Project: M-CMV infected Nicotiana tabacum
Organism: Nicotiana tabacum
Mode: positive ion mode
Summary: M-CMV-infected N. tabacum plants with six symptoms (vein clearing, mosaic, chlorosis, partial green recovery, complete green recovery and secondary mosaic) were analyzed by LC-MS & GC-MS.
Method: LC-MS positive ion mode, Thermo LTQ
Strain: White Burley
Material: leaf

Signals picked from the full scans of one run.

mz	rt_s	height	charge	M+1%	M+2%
584.5	299	1.5e4	-	-	-
565.5	299	1.3e4	-	-	-
535.8	299	1.2e4	-	-	-
440.5	299	1.2e4	-	-	-
473.5	299	1.1e4	-	-	-
909.8	299	9.9e3	-	-	-
537.3	299	9.4e3	-	-	-
610.4	299	9.2e3	-	-	-
501.5	300	3.6e4	-	-	-
575.4	300	1.2e4	-	-	-
235.1	300	2.6e4	-	-	-
464.3	300	2.0e4	1	42	-
840.9	300	1.8e4	-	-	-
606.6	300	1.0e4	-	-	-
992.4	301	4.9e4	1	38	-
995.2	301	4.1e4	-	-	-
322.2	301	2.0e4	-	-	-
461.4	301	4.2e4	1	32	-
456.2	301	4.2e4	-	-	-
457.4	301	2.7e4	1	25	-
621.5	301	1.1e4	-	-	-
272.4	301	3.8e4	-	-	-
826.2	301	1.3e4	-	-	-
340.3	302	3.0e4	-	-	-
266.2	302	2.4e4	-	-	-
314.4	302	2.2e4	-	-	-
249.3	302	2.1e4	-	-	-
300.6	302	1.9e4	-	-	-
232.1	302	1.8e4	-	-	-
323.3	302	1.7e4	-	-	-
911.9	302	1.5e4	-	-	-
520.4	302	1.3e4	-	-	-
430.3	302	1.0e4	-	-	-
251.2	302	3.7e4	-	-	-
669.5	302	1.7e4	-	-	-
670.5	302	1.4e4	-	-	-
384.3	302	1.2e4	-	-	-
693.4	302	1.1e4	-	-	-
569.3	302	1.1e4	-	-	-
671.5	302	1.0e4	-	-	-
759.3	302	1.0e4	-	-	-
698.4	302	9.4e3	-	-	-
259.2	302	9.4e3	-	-	-
338.2	303	3.8e4	-	-	-
706.5	303	1.2e4	-	-	-
610.1	303	1.0e4	-	-	-
716.0	303	9.8e3	-	-	-
561.3	303	9.7e3	-	-	-
327.6	303	5.6e4	-	-	-
365.4	303	4.1e4	1	40	-
313.2	303	2.9e4	-	-	-
998.8	303	2.1e4	-	-	-
298.4	303	2.0e4	-	-	-
447.4	303	1.2e4	-	-	-
638.4	303	1.2e4	-	-	-
587.5	303	1.2e4	-	-	-
667.6	303	1.1e4	-	-	-
712.6	303	1.1e4	-	-	-
270.4	303	1.0e4	-	-	-
697.4	303	9.1e3	-	-	-
991.3	304	3.7e4	-	-	-
293.2	304	2.4e4	-	-	-
643.5	304	2.2e4	-	-	-
432.1	304	2.2e4	-	-	-
815.7	304	1.2e4	-	-	-
467.3	304	1.1e4	-	-	-
466.5	304	1.1e4	-	-	-
257.3	304	3.2e4	-	-	-
644.6	304	2.1e4	-	-	-
637.7	304	1.9e4	-	-	-
489.6	304	1.7e4	-	-	-
861.5	304	2.7e4	-	-	-
603.5	304	1.9e4	-	-	-
864.4	304	1.7e4	-	-	-
480.5	304	1.4e4	-	-	-
869.3	304	1.4e4	-	-	-
703.6	304	1.0e4	-	-	-
297.3	305	2.6e4	-	-	-
583.6	305	2.3e4	-	-	-
491.5	305	1.8e4	-	-	-
598.4	305	1.5e4	-	-	-
373.4	305	1.3e4	-	-	-
597.5	305	1.3e4	-	-	-
834.3	305	1.2e4	-	-	-
369.2	305	1.1e4	-	-	-
487.5	305	1.1e4	-	-	-
492.5	305	1.0e4	-	-	-
250.2	305	1.7e4	-	-	-
575.3	305	1.5e4	-	-	-
160.2	305	1.3e4	-	-	-
699.6	305	1.3e4	-	-	-
539.6	305	1.2e4	-	-	-
445.3	305	1.1e4	-	-	-
425.4	305	1.1e4	-	-	-
567.5	306	5.0e4	1	45	-
381.4	306	4.3e4	1	31	-
504.2	306	2.9e4	-	-	-
609.7	306	2.8e4	-	-	-
575.6	306	1.1e4	-	-	-
359.4	306	3.7e4	-	-	-
715.6	306	3.2e4	-	-	-
610.6	306	1.8e4	-	-	-
710.2	306	1.6e4	-	-	-
390.5	306	1.2e4	-	-	-
358.5	307	4.5e4	-	-	-
320.3	307	1.2e4	-	-	-
906.1	307	1.0e4	-	-	-
651.7	307	3.8e4	-	-	-
654.2	307	2.4e4	-	-	-
254.3	307	2.4e4	-	-	-
761.4	307	1.9e4	-	-	-
717.7	307	1.9e4	1	62	-
739.6	307	1.8e4	-	-	-
123.0	307	1.7e4	-	-	-
503.5	307	1.6e4	-	-	-
606.6	307	1.3e4	-	-	-
623.5	307	1.3e4	-	-	-
910.9	307	1.0e4	-	-	-
387.5	307	9.5e3	-	-	-
595.7	307	9.5e3	-	-	-
511.5	308	4.5e4	1	35	-
436.4	308	4.3e4	-	-	-
659.5	308	3.8e4	-	-	-
441.5	308	3.1e4	1	37	-
593.5	308	2.4e4	1	45	-
723.6	308	1.9e4	-	-	-
744.8	308	1.8e4	-	-	-
882.3	308	1.6e4	-	-	-
746.5	308	1.4e4	-	-	-
414.6	308	1.4e4	-	-	-
380.4	308	1.1e4	-	-	-
858.4	308	1.0e4	-	-	-
473.5	308	9.8e3	-	-	-
867.1	308	9.5e3	-	-	-
483.3	308	9.5e3	-	-	-
855.3	308	9.5e3	-	-	-
460.4	308	3.0e4	-	-	-
317.4	308	3.0e4	-	-	-
446.3	308	3.0e4	-	-	-
453.4	308	2.9e4	-	-	-
253.3	308	2.6e4	-	-	-
149.1	308	2.5e4	-	-	-
853.2	308	1.9e4	1	55	-
577.3	308	1.7e4	-	-	-
759.7	308	1.5e4	-	-	-
611.8	308	1.5e4	-	-	-
421.5	308	9.3e3	-	-	-
755.5	308	8.9e3	-	-	-
507.5	308	5.4e4	-	-	-
231.3	308	3.4e4	-	-	-
794.3	308	3.1e4	-	-	-
502.4	308	2.7e4	-	-	-
758.1	308	2.6e4	-	-	-
293.4	308	2.2e4	-	-	-
269.3	308	1.8e4	-	-	-
372.3	308	1.8e4	-	-	-
668.3	308	1.5e4	-	-	-
752.7	308	1.3e4	-	-	-
523.6	308	1.0e4	-	-	-
476.4	308	1.0e4	-	-	-
652.2	309	5.6e4	-	-	-
489.4	309	4.8e4	-	-	-
217.1	309	4.0e4	-	-	-
673.5	309	3.4e4	1	41	-
335.4	309	3.3e4	-	-	-
239.3	309	3.0e4	-	-	-
449.4	309	1.5e4	-	-	-
352.3	309	1.3e4	-	-	-
628.5	309	1.0e4	-	-	-
420.5	309	9.1e3	-	-	-
257.2	309	3.3e4	-	-	-
691.5	309	1.7e4	-	-	-
685.0	309	1.2e4	-	-	-
222.4	309	1.0e4	-	-	-
649.5	309	9.1e3	-	-	-
551.6	309	9.0e3	-	-	-
612.3	310	5.2e4	1	36	-
617.5	310	4.4e4	1	32	20
639.8	310	3.3e4	-	-	-
553.5	310	2.4e4	1	44	24
443.2	310	1.8e4	-	-	-
390.9	310	1.8e4	-	-	-
513.4	310	1.5e4	-	-	-
753.8	310	1.2e4	-	-	-
625.6	310	9.3e3	-	-	-
783.7	310	9.0e3	-	-	-
713.3	310	3.6e4	1	42	-
275.4	310	1.5e4	-	-	-
883.0	310	1.4e4	-	-	-
781.7	310	1.2e4	-	-	-
399.4	310	1.1e4	-	-	-
802.8	310	9.5e3	-	-	-
329.3	311	2.8e4	-	-	-
729.9	311	1.5e4	-	-	-
463.4	311	1.1e4	-	-	-
548.4	311	9.7e3	-	-	-
635.7	311	2.8e4	-	-	-
630.5	311	1.9e4	-	-	-
636.6	311	1.9e4	-	-	-
880.6	311	1.8e4	-	-	-
567.5	311	1.7e4	-	-	-
911.7	311	1.2e4	-	-	-
246.2	311	1.2e4	-	-	-
634.9	311	1.2e4	-	-	-
632.8	311	1.2e4	-	-	-
720.0	311	1.2e4	-	-	-
907.7	311	1.2e4	-	-	-
699.6	311	4.2e4	-	-	-
409.5	311	4.0e4	1	26	-
387.4	311	3.3e4	1	34	-
469.6	311	3.1e4	1	35	-
716.6	311	2.4e4	-	-	-
369.6	311	2.3e4	-	-	-
306.3	311	2.3e4	-	-	-
249.3	311	2.2e4	-	-	-
465.4	311	1.4e4	-	-	-
238.4	311	1.1e4	-	-	-
795.6	311	1.0e4	-	-	-
797.7	311	9.6e3	-	-	-
375.4	312	4.2e4	-	-	-
464.3	312	2.5e4	-	-	-
529.5	312	2.2e4	1	25	-
731.7	312	2.0e4	-	-	-
229.2	312	2.0e4	-	-	-
404.3	312	1.8e4	-	-	-
802.6	312	1.5e4	1	60	-
765.6	312	1.1e4	-	-	-
350.3	312	1.1e4	-	-	-
471.5	312	9.8e3	-	-	-
226.2	312	9.7e3	-	-	-
195.2	312	4.2e4	-	-	-
310.2	312	4.1e4	-	-	-
368.6	312	3.6e4	-	-	-
340.3	312	3.4e4	-	-	-
682.3	312	3.3e4	-	-	-
315.4	312	1.7e4	-	-	-
260.2	312	1.3e4	-	-	-
557.3	312	9.3e3	-	-	-
289.3	313	2.8e4	-	-	-
263.3	313	2.8e4	-	-	-
265.3	313	1.8e4	-	-	-
782.5	313	9.8e3	-	-	-
141.1	313	9.6e3	-	-	-
932.8	313	9.2e3	-	-	-
457.2	313	2.5e4	1	32	-
980.3	313	2.5e4	-	-	-
299.4	313	2.1e4	-	-	-
717.2	313	1.6e4	-	-	-
774.8	313	1.5e4	-	-	-
732.7	313	1.5e4	1	49	-
865.0	313	1.3e4	-	-	-
727.1	314	4.6e4	1	37	-
981.8	314	1.4e4	-	-	-
812.7	314	1.0e4	-	-	-
863.1	314	1.6e4	-	-	-
374.4	314	1.5e4	-	-	-
903.9	314	1.1e4	-	-	-
486.3	314	1.0e4	-	-	-
379.2	314	2.7e4	-	-	-
397.2	314	2.3e4	-	-	-
883.0	314	1.9e4	-	-	-
363.5	314	1.8e4	-	-	-
342.3	314	1.7e4	-	-	-
497.4	314	1.2e4	-	-	-
649.4	315	5.1e4	-	-	-
667.4	315	5.1e4	-	-	-
321.4	315	4.4e4	-	-	-
683.5	315	3.9e4	1	55	27
682.7	315	3.8e4	-	-	-
344.4	315	3.1e4	-	-	-
354.5	315	2.7e4	-	-	-
881.6	315	2.4e4	-	-	-
405.3	315	1.5e4	-	-	-
437.4	315	1.4e4	-	-	-
883.4	315	1.3e4	-	-	-
401.5	315	1.1e4	-	-	-
398.3	315	1.0e4	-	-	-
690.4	315	1.0e4	1	55	-
447.6	315	1.0e4	-	-	-
599.8	315	9.7e3	-	-	-
721.6	315	4.7e4	1	48	-
773.8	315	2.2e4	-	-	-
715.9	315	2.2e4	-	-	-
780.7	315	1.9e4	-	-	-
793.7	315	1.3e4	-	-	-
258.3	315	1.2e4	-	-	-
903.3	315	1.2e4	1	89	-
653.6	315	1.1e4	-	-	-
905.1	315	1.1e4	-	-	-
502.3	315	1.1e4	-	-	-
748.7	315	9.3e3	-	-	-
507.5	316	2.4e4	-	-	-
738.6	316	2.3e4	-	-	-
606.7	316	1.1e4	-	-	-
960.9	316	9.9e3	-	-	-
811.6	316	9.6e3	-	-	-
873.1	316	9.4e3	-	-	-
933.9	316	9.1e3	-	-	-
696.4	316	4.0e4	-	-	-
478.3	316	2.6e4	-	-	-
306.3	316	2.2e4	-	-	-
483.5	316	1.9e4	-	-	-
761.3	316	1.3e4	-	-	-
805.1	316	1.1e4	-	-	-
664.8	316	9.7e3	-	-	-
289.3	316	4.3e4	-	-	-
383.4	316	1.6e4	-	-	-
262.2	316	1.3e4	-	-	-
740.5	316	1.3e4	-	-	-
734.9	316	1.1e4	-	-	-
802.8	316	1.1e4	1	65	-
850.0	316	1.0e4	-	-	-
254.3	316	9.7e3	-	-	-
928.7	316	9.4e3	-	-	-
355.3	317	2.5e4	-	-	-
683.8	317	2.0e4	-	-	-
627.8	317	1.5e4	1	63	-
739.7	317	1.5e4	-	-	-
411.3	317	1.5e4	-	-	-
695.6	317	1.2e4	-	-	-
535.5	317	1.0e4	-	-	-
292.3	317	9.1e3	-	-	-
723.5	317	4.1e4	1	38	-
491.5	317	3.7e4	1	41	-
718.1	317	3.3e4	1	34	-
881.1	317	2.8e4	-	-	-
768.5	317	2.0e4	1	78	-
719.4	317	1.3e4	-	-	-
745.5	317	1.3e4	1	76	-
638.8	317	1.2e4	-	-	-
427.4	317	1.1e4	-	-	-
382.6	317	9.9e3	-	-	-
389.4	318	3.6e4	1	42	-
706.9	318	2.8e4	-	-	-
385.3	318	2.1e4	-	-	-
759.8	318	1.6e4	-	-	-
344.2	318	1.3e4	-	-	-
714.7	318	9.9e3	-	-	-
859.9	318	9.9e3	-	-	-
899.7	318	9.1e3	-	-	-
775.8	318	9.1e3	-	-	-
527.6	318	1.5e4	-	-	-
372.3	318	1.3e4	-	-	-
216.3	318	1.1e4	-	-	-
773.0	318	9.3e3	-	-	-
189.2	318	9.2e3	-	-	-
337.8	318	4.3e4	-	-	-
300.3	318	2.1e4	-	-	-
643.5	318	9.9e3	-	-	-
855.8	318	9.8e3	-	-	-
314.2	319	2.5e4	-	-	-
767.3	319	1.7e4	-	-	-
368.5	319	1.6e4	-	-	-
743.6	319	1.6e4	-	-	-
312.3	319	1.4e4	-	-	-
634.3	319	1.1e4	-	-	-
533.5	319	9.7e3	-	-	-
656.6	319	9.5e3	-	-	-
327.3	319	4.3e4	-	-	-
322.4	319	3.5e4	-	-	-
149.1	319	3.5e4	-	-	-
618.5	319	3.5e4	1	62	-
297.1	319	3.4e4	-	-	-
601.4	319	2.6e4	1	40	-
313.3	319	2.0e4	-	-	-
440.8	319	1.6e4	-	-	-
997.0	319	1.5e4	-	-	-
636.5	319	1.4e4	-	-	-
605.7	319	1.3e4	-	-	-
857.6	319	1.1e4	-	-	-
974.0	319	1.1e4	-	-	-
595.3	319	1.1e4	-	-	-
603.6	319	1.0e4	-	-	-
657.7	319	1.0e4	-	-	-
659.6	319	9.7e3	-	-	-
95.4	320	3.9e4	-	-	-
994.7	320	3.6e4	-	-	-
574.9	320	3.6e4	-	-	-
523.0	320	3.2e4	-	-	-
879.8	320	2.6e4	-	-	-
315.3	320	2.2e4	-	-	-
483.5	320	2.0e4	-	-	-
687.4	320	1.5e4	-	-	-
627.3	320	1.5e4	-	-	-
276.3	320	1.4e4	-	-	-
841.7	320	1.4e4	-	-	-
712.9	320	1.3e4	-	-	-
375.4	320	1.3e4	-	-	-
487.2	320	1.1e4	-	-	-
958.8	320	1.1e4	-	-	-
760.1	320	1.0e4	-	-	-
649.5	320	9.7e3	-	-	-
478.4	320	9.7e3	-	-	-
926.0	320	8.9e3	-	-	-
975.5	320	2.3e4	-	-	-
310.3	320	2.2e4	-	-	-
370.3	320	1.1e4	-	-	-
329.4	321	4.6e4	-	-	-
882.2	321	3.1e4	-	-	-
982.5	321	2.2e4	-	-	-
